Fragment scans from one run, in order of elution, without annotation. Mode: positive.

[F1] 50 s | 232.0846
big peaks, above 20% of base peak: m/z 200.070,215.093,230.117
mid-size peaks, 5-20%: m/z 91.054,134.058,172.080,182.064,201.075,216.097

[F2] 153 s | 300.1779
big peaks, above 20% of base peak: m/z 81.072,86.096,87.043,97.064,107.086,123.080,153.104,154.096,164.076,165.083,171.109,175.029,281.159,300.177

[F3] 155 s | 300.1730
big peaks, above 20% of base peak: m/z 86.057,97.062,101.056,123.076,150.057,153.097,154.100,157.015,164.079,172.108,182.091,195.033,281.161,300.173

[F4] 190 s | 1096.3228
big peaks, above 20% of base peak: m/z 160.042,366.112
mid-size peaks, 5-20%: m/z 161.046,207.075,367.114
small peaks, below 5%: m/z 388.091

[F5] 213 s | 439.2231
big peaks, above 20% of base peak: m/z 243.124,316.154
mid-size peaks, 5-20%: m/z 124.075,138.091,242.118,244.130,298.142,317.157,437.236,439.223
small peaks, below 5%: m/z 128.071,209.079,301.129,302.140

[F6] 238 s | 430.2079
big peaks, above 20% of base peak: m/z 305.124
mid-size peaks, 5-20%: m/z 209.078,227.081,245.092,262.118,270.087,287.114,288.097,303.132,306.127
small peaks, below 5%: m/z 199.085,201.100,267.117,430.209

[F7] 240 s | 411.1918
big peaks, above 20% of base peak: m/z 286.108,287.114,288.118
mid-size peaks, 5-20%: m/z 136.075,198.088,209.077,214.086,226.088,228.100,242.115,258.111,267.118,393.177,411.193

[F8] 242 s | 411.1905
big peaks, above 20% of base peak: m/z 198.092,214.086,286.106,287.114,288.119
mid-size peaks, 5-20%: m/z 123.040,136.073,209.080,223.093,242.117,258.114,267.119,289.129,393.185

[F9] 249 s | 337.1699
big peaks, above 20% of base peak: m/z 136.075,164.070
mid-size peaks, 5-20%: m/z 123.079,124.074,165.075,182.079,285.123
small peaks, below 5%: m/z 209.079,243.112,257.131,279.155,335.179

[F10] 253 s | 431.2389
big peaks, above 20% of base peak: m/z 139.061,180.101
mid-size peaks, 5-20%: m/z 140.064,303.134,304.092,304.138
small peaks, below 5%: m/z 97.039,197.076,305.136

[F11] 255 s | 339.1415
big peaks, above 20% of base peak: m/z 164.070
mid-size peaks, 5-20%: m/z 107.047,123.042,123.078,125.020,136.075,145.100,165.077,181.086,182.081,193.084,209.077,277.105,279.115

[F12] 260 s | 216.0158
big peaks, above 20% of base peak: m/z 165.012,166.019
mid-size peaks, 5-20%: m/z 123.081,137.016,216.018
small peaks, below 5%: m/z 95.085,105.070,133.063,134.045,138.025,167.025

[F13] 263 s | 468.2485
big peaks, above 20% of base peak: m/z 343.164,344.173,345.176
mid-size peaks, 5-20%: m/z 468.249
small peaks, below 5%: m/z 156.076,271.143,285.160,346.181

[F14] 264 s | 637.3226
big peaks, above 20% of base peak: m/z 343.165,344.174,345.176,637.319
mid-size peaks, 5-20%: m/z 123.036,157.016,181.083,285.126,323.147,329.162,349.159,469.258,470.258,512.238

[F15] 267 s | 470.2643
big peaks, above 20% of base peak: m/z 344.173,345.180,346.181,470.264
mid-size peaks, 5-20%: m/z 110.069,156.075,166.085,180.100,209.078,267.121,285.160,301.158,343.162,468.305

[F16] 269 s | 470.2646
big peaks, above 20% of base peak: m/z 345.181,346.183,470.266
mid-size peaks, 5-20%: m/z 166.086,180.101,209.076,285.159
small peaks, below 5%: m/z 123.040,126.091,223.094,344.175,347.183

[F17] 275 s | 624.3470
big peaks, above 20% of base peak: m/z 622.029
mid-size peaks, 5-20%: m/z 540.006
small peaks, below 5%: m/z 477.989,558.017

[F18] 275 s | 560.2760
big peaks, above 20% of base peak: m/z 436.198,437.201
mid-size peaks, 5-20%: m/z 123.040,181.082,197.077,209.078,211.094,267.120,283.113,297.132,329.152,330.156,435.191,560.277

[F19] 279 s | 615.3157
big peaks, above 20% of base peak: m/z 202.084,325.152,365.147,366.154,490.231,491.237,492.247,615.315
mid-size peaks, 5-20%: m/z 190.084,298.105,313.153,321.159,367.161,613.301

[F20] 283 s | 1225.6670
big peaks, above 20% of base peak: m/z 595.350,596.351
mid-size peaks, 5-20%: m/z 593.332,594.331,597.356
small peaks, below 5%: m/z 470.266,633.298,639.309

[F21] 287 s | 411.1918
big peaks, above 20% of base peak: m/z 245.128,287.139,288.125,305.148
mid-size peaks, 5-20%: m/z 107.048,121.027,200.106,214.123,242.117,244.120,246.131,258.136,259.141,286.131

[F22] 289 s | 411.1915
big peaks, above 20% of base peak: m/z 244.120,245.128,287.139,305.149
mid-size peaks, 5-20%: m/z 107.048,200.107,214.122,242.117,246.131,258.136,259.143,286.131,288.136
small peaks, below 5%: m/z 138.091

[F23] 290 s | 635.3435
big peaks, above 20% of base peak: m/z 344.174,387.192,464.217,465.224,468.249,593.332
mid-size peaks, 5-20%: m/z 301.154,343.165,388.195,466.231,467.240,469.252,510.259,589.303

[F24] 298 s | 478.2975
big peaks, above 20% of base peak: m/z 380.331,381.335,398.342,478.299
mid-size peaks, 5-20%: m/z 399.346
small peaks, below 5%: m/z 382.341,458.361

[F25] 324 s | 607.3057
big peaks, above 20% of base peak: m/z 301.154,302.159
mid-size peaks, 5-20%: m/z 123.040,123.079,137.057,139.070,168.102,180.099,181.081,255.118,303.166,329.153,343.165,347.159

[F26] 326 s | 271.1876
big peaks, above 20% of base peak: m/z 271.186
mid-size peaks, 5-20%: m/z 93.069,105.070,107.084,109.064,109.098,113.058,119.086,123.082,137.095,139.075,149.096,179.105,269.134

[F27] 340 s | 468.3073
big peaks, above 20% of base peak: m/z 185.092,286.139,343.237,367.259,368.263,468.310
mid-size peaks, 5-20%: m/z 114.055,123.080,133.063,165.054,186.095,209.078,285.116,409.175

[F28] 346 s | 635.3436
big peaks, above 20% of base peak: m/z 299.138,301.152,348.206,392.197,421.236,464.218,465.226,466.231,589.303,590.307
mid-size peaks, 5-20%: m/z 181.083,345.150,406.210,591.318

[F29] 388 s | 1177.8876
big peaks, above 20% of base peak: m/z 357.279,358.282
mid-size peaks, 5-20%: m/z 339.268,375.289,785.593,786.597
small peaks, below 5%: m/z 359.286,376.292

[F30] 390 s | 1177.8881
big peaks, above 20% of base peak: m/z 357.279,358.282
mid-size peaks, 5-20%: m/z 339.268,375.289,785.592,786.596
small peaks, below 5%: m/z 359.284,376.293

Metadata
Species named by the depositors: Homo sapiens
Mass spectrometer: maXis
Run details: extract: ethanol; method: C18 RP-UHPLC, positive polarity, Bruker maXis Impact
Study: CIAO C18-LC-MS/MS Positive Polarity
Repository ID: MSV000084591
